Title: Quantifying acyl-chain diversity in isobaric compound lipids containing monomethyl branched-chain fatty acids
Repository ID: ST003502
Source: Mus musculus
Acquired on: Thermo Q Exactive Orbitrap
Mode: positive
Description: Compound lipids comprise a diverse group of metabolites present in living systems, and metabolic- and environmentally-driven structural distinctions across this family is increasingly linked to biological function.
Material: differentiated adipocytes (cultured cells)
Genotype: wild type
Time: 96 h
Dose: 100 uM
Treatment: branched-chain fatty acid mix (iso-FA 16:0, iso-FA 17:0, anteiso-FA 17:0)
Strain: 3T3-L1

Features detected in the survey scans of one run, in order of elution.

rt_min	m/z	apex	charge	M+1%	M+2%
26.37	521.4925	9.8e5	1	40	-
26.37	869.8228	5.1e5	-	-	-
26.37	1671.5362	3.3e5	-	-	-
26.38	820.7379	1.7e6	-	-	-
26.38	834.7516	1.2e6	-	-	-
26.38	863.7886	8.4e5	-	-	-
26.38	794.7223	6.9e5	1	57	-
26.38	874.7842	3.2e5	-	-	-
26.40	523.5078	1.4e6	1	39	15
26.40	240.2680	3.3e5	-	-	-
26.40	954.8475	3.0e5	-	-	-
26.40	931.8468	2.8e5	-	-	-
26.41	1676.4913	1.3e6	1	113	70
26.41	911.7443	4.6e5	-	-	-
26.41	1672.5372	4.4e5	-	-	-
26.41	864.9372	3.3e5	-	-	-
26.41	799.7143	2.6e5	-	-	-
26.41	976.9173	2.6e5	-	-	-
26.41	565.5655	2.3e5	-	-	-
26.42	1742.5375	4.3e5	1	148	-
26.42	495.4764	4.0e5	-	-	-
26.42	1712.5699	3.4e5	-	-	-
26.44	937.7426	3.6e5	1	76	-
26.44	927.7146	3.5e5	-	-	-
26.44	216.1988	3.2e5	-	-	-
26.45	768.7434	6.2e5	1	54	-
26.47	896.8063	1.1e6	1	77	-
26.47	944.8597	3.0e5	-	-	-
26.47	1685.5495	2.1e5	1	157	-
26.48	1690.5079	1.4e6	1	102	83
26.48	910.8211	1.0e6	1	69	-
26.48	780.7433	3.6e5	-	-	-
26.50	921.7903	3.8e5	-	-	-
26.51	1664.4922	1.5e6	1	100	72
26.51	209.6950	2.5e5	-	-	-
26.51	1659.5330	2.3e5	1	131	-
26.51	1234.0167	2.3e5	1	109	-
26.53	1680.5126	2.7e5	-	-	-
26.54	901.6991	3.2e5	1	76	39
26.54	589.5547	2.9e5	-	-	-
26.55	860.8053	7.7e5	1	76	28
26.55	889.7612	2.8e5	-	-	-
26.57	884.8072	1.4e6	1	64	31
26.57	848.7685	1.3e6	1	77	-
26.57	820.7381	1.1e6	-	-	-
26.57	837.7734	8.5e5	-	-	-
26.57	862.7823	6.2e5	-	-	-
26.57	834.7546	6.0e5	-	-	-
26.57	796.7365	4.6e5	-	-	-
26.57	811.7563	3.0e5	-	-	-
26.58	792.7076	2.1e5	1	68	-
26.60	820.7752	1.1e6	1	52	-
26.60	942.8468	4.0e5	1	55	-
26.63	899.7451	9.4e5	1	64	30
26.63	782.7586	4.5e5	-	-	-
26.63	879.7300	2.4e5	-	-	-
26.63	1745.5521	2.4e5	1	97	-
26.64	561.5234	1.3e6	1	40	-
26.64	563.5037	1.0e6	1	43	-
26.64	1730.5406	6.0e5	1	109	76
26.64	887.7339	4.6e5	-	-	-
26.64	840.7509	4.0e5	1	43	-
26.64	862.8229	3.9e5	1	65	-
26.64	865.8740	3.1e5	-	-	-
26.64	864.9128	2.8e5	-	-	-
26.66	928.8317	1.0e6	1	65	-
26.66	817.7640	5.6e5	1	57	-
26.67	563.5391	1.8e6	1	44	9
26.67	1704.5237	5.2e5	1	123	71
26.67	924.8376	2.7e5	1	89	-
26.68	846.7905	5.1e5	1	62	-
26.70	1693.5261	5.1e5	1	45	-
26.70	838.8695	5.0e5	-	-	-
26.70	938.9008	4.2e5	1	33	-
26.71	873.7298	1.1e6	1	62	25
26.71	537.4887	5.1e5	1	37	-
26.71	925.8885	3.2e5	-	-	-
26.73	902.8160	1.5e6	1	63	-
26.73	859.7145	1.2e6	1	62	23
26.73	896.8533	9.4e5	-	-	-
26.73	1678.5073	6.5e5	1	132	80
26.73	794.7219	4.7e5	-	-	-
26.73	1664.4937	4.4e5	1	110	51
26.73	925.7462	2.3e5	-	-	-
26.76	898.8215	1.1e6	1	63	20
26.76	836.8032	1.0e6	1	43	-
26.76	791.7482	1.0e6	1	65	13
26.77	813.7301	1.8e6	1	52	18
26.77	850.8202	3.9e5	1	55	-
26.77	892.8692	3.5e5	1	57	-
26.77	903.7761	2.5e5	-	-	-
26.80	958.8767	2.3e5	1	65	-
26.82	899.7458	9.7e5	1	65	28
26.82	885.7772	9.6e5	1	27	-
26.82	956.8636	2.7e5	-	-	-
26.82	941.7294	2.4e5	-	-	-
26.83	787.7145	6.4e5	1	50	17
26.83	765.7326	4.5e5	1	54	15
26.83	935.8054	4.4e5	1	63	27
26.86	577.5539	3.9e5	1	39	-
26.87	794.7592	4.7e5	1	44	-
26.87	957.8651	2.4e5	-	-	-
26.89	874.8222	2.6e5	-	-	-
26.90	876.7996	1.8e6	1	49	-
26.90	937.8980	1.4e6	1	30	8
26.90	871.7716	1.3e6	1	64	25
26.90	862.7842	1.2e6	1	60	-
26.90	834.7533	1.0e6	1	63	-
26.90	808.7376	9.0e5	1	46	-
26.90	810.7518	8.6e5	1	49	-
26.90	846.7551	8.6e5	1	53	-
26.90	916.8312	8.2e5	-	-	-
26.90	794.7215	7.4e5	1	62	-
26.90	874.7834	7.1e5	1	59	-
26.90	818.7234	6.3e5	-	-	-
26.90	796.7364	5.7e5	1	61	-
26.90	792.7067	5.0e5	-	-	-
26.90	951.9143	4.0e5	1	39	-
26.90	928.8319	3.5e5	1	81	-
26.90	806.7227	3.5e5	-	-	-
26.90	855.7428	2.2e5	-	-	-
26.92	932.8594	1.8e6	1	58	-
26.92	974.9108	8.1e5	1	79	-
26.92	988.9262	7.3e5	1	65	25
26.92	874.7339	5.6e5	1	38	-
26.92	887.7469	2.7e5	1	60	-
26.92	887.8262	2.4e5	-	-	-
26.93	960.8949	8.9e5	1	64	-
26.93	925.7626	5.3e5	1	65	28
26.95	946.8786	5.7e5	1	68	-
26.96	551.5395	1.2e6	1	53	8
26.98	834.7535	9.2e5	1	68	-
26.98	808.7384	9.1e5	1	46	-
26.98	846.7546	7.7e5	1	54	-
26.98	818.7236	6.7e5	1	56	-
26.98	862.7834	6.2e5	-	-	-
26.98	792.7073	4.8e5	1	64	-
26.98	810.7526	4.7e5	-	-	-
26.98	796.7368	4.6e5	-	-	-
26.98	795.7258	4.4e5	-	-	-
26.98	806.7219	4.3e5	-	-	-
26.98	832.7392	2.5e5	-	-	-
26.99	575.5392	2.7e5	1	44	-
27.02	848.8068	1.6e6	1	57	-
27.02	577.5187	1.2e6	1	39	-
27.02	605.5499	9.9e5	1	47	10
27.02	1744.5569	3.5e5	1	127	91
27.02	912.8366	3.1e5	-	-	-
27.02	951.7586	2.2e5	1	47	-
27.03	899.7460	1.6e6	1	55	22
27.03	796.7745	1.1e6	1	57	-
27.03	801.7308	3.8e5	1	60	-
27.03	853.7661	3.4e5	1	67	-
27.03	879.7305	2.7e5	-	-	-
27.03	941.7299	2.7e5	1	90	55
27.03	779.7479	2.5e5	1	71	-
27.03	879.7482	2.2e5	-	-	-
27.06	860.8064	6.7e5	1	69	-
27.06	603.5341	2.7e5	1	47	-
27.08	886.8219	3.0e5	-	-	-
27.09	809.7781	2.6e5	-	-	-
27.10	549.5237	1.7e6	1	41	-
27.10	850.7852	1.5e6	1	50	-
27.10	822.7534	1.3e6	1	70	-
27.10	864.8000	1.1e6	-	-	-
27.10	824.7658	1.0e6	-	-	-
27.10	836.7689	9.5e5	1	57	-
27.10	820.7388	9.5e5	-	-	-
27.10	848.7696	8.3e5	1	64	-
27.10	834.7542	6.8e5	1	29	-
27.10	876.7997	5.6e5	-	-	-
27.10	808.7376	4.5e5	1	74	-
27.10	862.7821	3.9e5	-	-	-
27.10	810.7523	3.6e5	-	-	-
27.10	1719.5437	3.0e5	1	66	-
27.10	818.7237	2.5e5	-	-	-
27.10	874.7834	2.5e5	-	-	-
27.12	909.8665	1.7e6	1	31	8
27.12	551.5033	1.4e6	1	38	7
27.12	805.7639	4.9e5	1	56	20
27.12	1248.0343	2.4e5	1	56	45
27.13	895.8483	1.7e6	1	32	9
27.13	873.7306	1.4e6	1	54	25
27.13	827.7459	8.9e5	1	49	16
27.13	1692.5246	3.8e5	1	106	66
27.13	915.7153	2.4e5	1	54	35
27.18	834.7908	1.5e6	1	52	-
27.19	839.7463	3.1e5	-	-	-
27.22	976.9265	8.5e5	1	65	24
27.22	944.8633	7.5e5	1	65	-
27.22	838.7832	6.3e5	-	-	-
27.22	913.7620	5.6e5	1	59	24
27.22	537.4891	3.4e5	1	39	-
27.22	825.8088	2.2e5	1	32	-
27.23	801.7302	9.3e5	1	64	15
27.23	851.7886	7.3e5	-	-	-
27.23	849.7727	5.0e5	-	-	-
27.23	810.7894	4.8e5	1	53	-
27.23	779.7482	4.6e5	1	67	-
27.23	880.8698	2.8e5	1	56	-
27.23	866.8510	2.4e5	-	-	-
27.25	824.7678	9.8e5	-	-	-
27.25	836.7682	8.5e5	1	63	-
27.25	834.7533	5.4e5	-	-	-
27.25	862.7845	3.9e5	-	-	-
27.28	808.7746	6.8e5	1	64	-
27.29	887.7461	5.8e5	1	63	25
27.29	888.8378	4.0e5	1	71	-
27.29	813.7301	2.5e5	1	60	-
27.31	950.9102	1.3e6	1	57	19
27.31	593.5493	3.0e5	1	49	-
27.31	900.8370	2.2e5	1	68	-
27.32	923.8066	3.9e5	1	53	22
27.37	589.5549	6.0e5	1	43	-
27.37	848.8066	6.0e5	1	63	-
27.37	591.5343	3.1e5	-	-	-
27.39	845.7950	2.2e5	1	76	-
27.41	867.7775	7.6e5	1	59	21
27.41	890.8553	2.9e5	1	59	-
27.42	810.7905	1.7e6	-	-	-
27.42	793.7642	2.8e5	1	55	-
27.42	880.8693	2.2e5	1	50	-
27.43	815.7460	6.7e5	1	70	-
27.44	811.7939	9.2e5	1	31	7
27.47	822.7909	3.8e5	1	66	-
27.49	964.9231	2.1e5	1	60	-
27.50	885.7879	4.8e5	1	59	22
27.50	906.8854	4.8e5	1	60	-
27.51	841.7616	1.7e6	1	60	21
27.51	864.8359	7.1e5	1	55	-
27.51	819.7799	6.5e5	1	55	19
27.51	878.8531	3.3e5	-	-	-
27.51	857.7350	2.8e5	-	-	-
27.52	920.9004	4.0e5	1	61	-
27.52	865.8031	2.2e5	-	-	-
27.54	937.8979	4.1e5	1	32	-
27.54	887.7462	2.6e5	1	62	27
27.55	871.7725	1.0e6	1	57	20
27.55	892.8690	2.6e5	1	69	-
27.58	565.5540	3.3e5	1	40	-
27.59	958.8795	1.0e6	1	73	30
27.59	876.8377	4.0e5	1	62	-
27.61	884.8211	4.5e5	1	75	30
27.61	862.7847	2.1e5	1	70	-
27.62	834.7545	3.1e5	1	56	-
27.62	838.7824	2.5e5	-	-	-
27.63	551.5038	8.1e5	1	36	8
27.63	824.8063	5.8e5	-	-	-
27.63	894.8846	4.9e5	1	63	22
27.63	839.8247	3.9e5	1	36	-
27.63	829.7617	2.3e5	1	59	-
27.64	793.7641	7.3e5	1	61	20
27.64	880.8695	6.5e5	1	61	26
27.64	866.8536	3.7e5	1	70	25
27.64	831.7202	3.4e5	1	56	18
27.65	852.8342	4.6e5	1	47	20
27.67	937.8198	4.1e5	-	-	-
27.67	850.7838	8.4e5	1	45	-
27.67	822.7538	8.0e5	1	60	-
27.67	848.7696	6.0e5	1	55	-
27.67	864.7995	4.3e5	1	49	-
27.67	836.7684	4.3e5	-	-	-
27.67	838.7828	3.6e5	-	-	-
27.67	876.7993	3.3e5	-	-	-
27.67	825.7729	3.2e5	-	-	-
27.67	878.8129	3.1e5	1	52	-
27.69	577.5549	6.3e5	1	39	-
27.69	938.8224	2.9e5	-	-	-
27.71	850.8221	1.7e6	1	58	-
27.72	855.7775	6.4e5	1	59	22
27.73	885.7878	3.4e5	1	62	26
27.80	911.8036	7.3e5	1	67	23
27.80	962.9101	2.7e5	1	60	-
27.81	976.9266	3.3e5	1	70	24
27.81	935.8789	2.6e5	-	-	-
27.82	824.8062	1.5e6	-	-	-
27.82	990.9420	2.8e5	-	-	-
27.83	807.7796	2.7e5	-	-	-
27.84	829.7615	6.7e5	1	58	-
27.84	837.7731	2.9e5	-	-	-
27.85	850.7842	9.7e5	-	-	-
27.85	825.8097	8.3e5	1	31	9
27.85	821.7422	4.3e5	-	-	-
27.85	825.7722	3.1e5	-	-	-
27.85	865.8041	2.9e5	-	-	-
27.89	864.8376	2.2e5	-	-	-
27.91	892.8307	2.4e5	-	-	-
27.91	822.7538	1.7e6	1	52	-
27.91	850.7836	1.4e6	1	54	-
27.91	820.7385	1.3e6	1	51	-
27.91	848.7695	1.2e6	1	64	-
27.91	824.7675	1.1e6	1	46	15
27.91	836.7694	8.7e5	1	59	-
27.91	864.7994	6.8e5	1	63	-
27.91	838.7842	6.2e5	1	51	13
27.91	876.8002	5.7e5	1	61	-
27.91	834.7540	5.5e5	1	65	-
27.91	878.8144	5.4e5	1	57	-
27.91	862.7848	5.3e5	1	55	-
27.91	846.7541	4.8e5	1	63	-
27.91	794.7225	4.5e5	1	46	-
27.91	808.7382	4.3e5	-	-	-
27.91	818.7227	4.0e5	1	50	-
27.91	796.7375	2.8e5	1	56	-
27.91	792.7069	2.8e5	1	66	-
27.91	874.7857	2.7e5	1	66	-
27.91	890.8149	2.6e5	1	62	-
27.91	806.7230	2.2e5	1	72	-
27.91	904.8304	2.2e5	-	-	-
27.93	936.8933	2.8e5	1	69	27
27.95	885.7880	7.2e5	1	62	24
27.95	950.9099	4.0e5	1	57	27
27.95	964.9261	3.0e5	1	65	31
27.96	972.8940	2.4e5	-	-	-
27.98	810.7538	3.2e5	-	-	-
28.01	822.7536	1.5e6	1	57	-
28.01	850.7841	1.3e6	1	58	-
28.01	848.7694	1.2e6	1	54	-
28.01	820.7385	1.2e6	1	54	-
28.01	824.7674	9.7e5	1	47	-
28.01	836.7694	8.3e5	1	62	-
28.01	864.7998	6.4e5	1	55	-
28.01	838.7828	5.9e5	1	52	-
28.01	876.8003	5.8e5	1	56	-
28.01	834.7540	5.8e5	1	50	-
28.01	878.8149	5.0e5	-	-	-
28.01	862.7849	4.4e5	1	58	-
28.01	846.7541	4.4e5	1	54	-
28.01	808.7385	4.4e5	1	63	-
28.01	794.7220	4.2e5	1	46	-
28.01	818.7227	3.6e5	1	70	-
28.01	866.8134	3.1e5	-	-	-
28.01	890.8152	2.7e5	-	-	-
28.01	796.7379	2.6e5	-	-	-
28.01	792.7068	2.6e5	-	-	-
28.01	874.7861	2.6e5	1	69	-
28.01	806.7228	2.4e5	1	56	-
28.05	946.8791	7.7e5	1	67	-
28.05	838.8217	4.1e5	1	52	21
28.05	829.7615	3.7e5	-	-	-
28.06	822.7537	1.2e6	1	50	-
28.06	850.7844	1.2e6	1	54	-
28.06	836.7689	7.8e5	1	54	-
28.06	864.8003	5.6e5	1	61	-
28.06	838.7833	4.5e5	1	50	-
28.06	834.7541	4.3e5	1	65	-
28.06	878.8153	4.3e5	-	-	-
28.06	821.7415	4.3e5	-	-	-
28.06	862.7847	4.0e5	1	57	-
28.06	808.7381	3.7e5	-	-	-
28.06	825.7719	3.6e5	-	-	-
28.06	877.8043	3.3e5	-	-	-
28.06	794.7219	3.2e5	-	-	-
28.06	818.7224	2.2e5	-	-	-
28.06	892.8295	2.1e5	-	-	-
28.06	824.8060	7.1e5	1	60	-
28.06	830.7643	2.1e5	-	-	-
28.14	894.8475	1.8e6	1	56	19
28.14	920.8633	1.6e6	1	66	36
28.14	904.8313	1.6e6	1	60	-
28.14	906.8469	1.5e6	1	67	-
28.14	860.7694	1.5e6	1	65	-
28.14	832.7383	1.5e6	1	50	-
28.14	663.4534	1.2e6	1	43	12
28.14	902.8159	1.1e6	-	-	-
28.14	780.7071	1.0e6	-	-	-
28.14	827.7096	1.0e6	-	-	-
28.14	549.4877	1.0e6	-	-	-
28.14	551.5034	9.7e5	-	-	-
28.14	825.6936	8.7e5	1	53	-
28.14	855.7403	8.0e5	1	61	-
28.14	918.8468	8.0e5	-	-	-
28.14	782.7221	8.0e5	-	-	-
28.14	750.5578	7.7e5	1	55	13
28.14	934.8783	7.6e5	1	55	29
28.14	853.7252	7.2e5	-	-	-
28.14	932.8630	7.1e5	1	53	-
28.14	829.7979	6.9e5	-	-	-
28.14	577.5187	6.2e5	-	-	-
28.14	768.7066	5.6e5	-	-	-
28.14	829.7232	5.2e5	-	-	-
28.14	765.5770	5.0e5	1	21	-
28.14	537.5223	4.9e5	1	35	-
28.14	900.8040	4.3e5	1	55	-
28.14	563.5033	4.3e5	-	-	-
28.14	565.5188	3.6e5	-	-	-
28.14	948.8897	3.4e5	-	-	-
28.14	845.7408	3.2e5	-	-	-
28.14	563.5386	2.9e5	1	50	-
28.14	537.4879	2.9e5	-	-	-
28.14	593.5975	2.1e5	1	59	-
28.23	890.8534	2.6e5	1	70	-
28.26	838.8215	3.3e5	-	-	-
28.31	836.7690	1.4e6	1	60	-
28.31	824.7679	1.3e6	1	48	13
28.31	834.7538	1.0e6	1	60	-
28.31	794.7222	8.5e5	1	44	-
28.31	808.7383	7.7e5	1	56	-
28.31	846.7540	7.2e5	1	67	-
28.31	862.7861	7.2e5	1	50	-
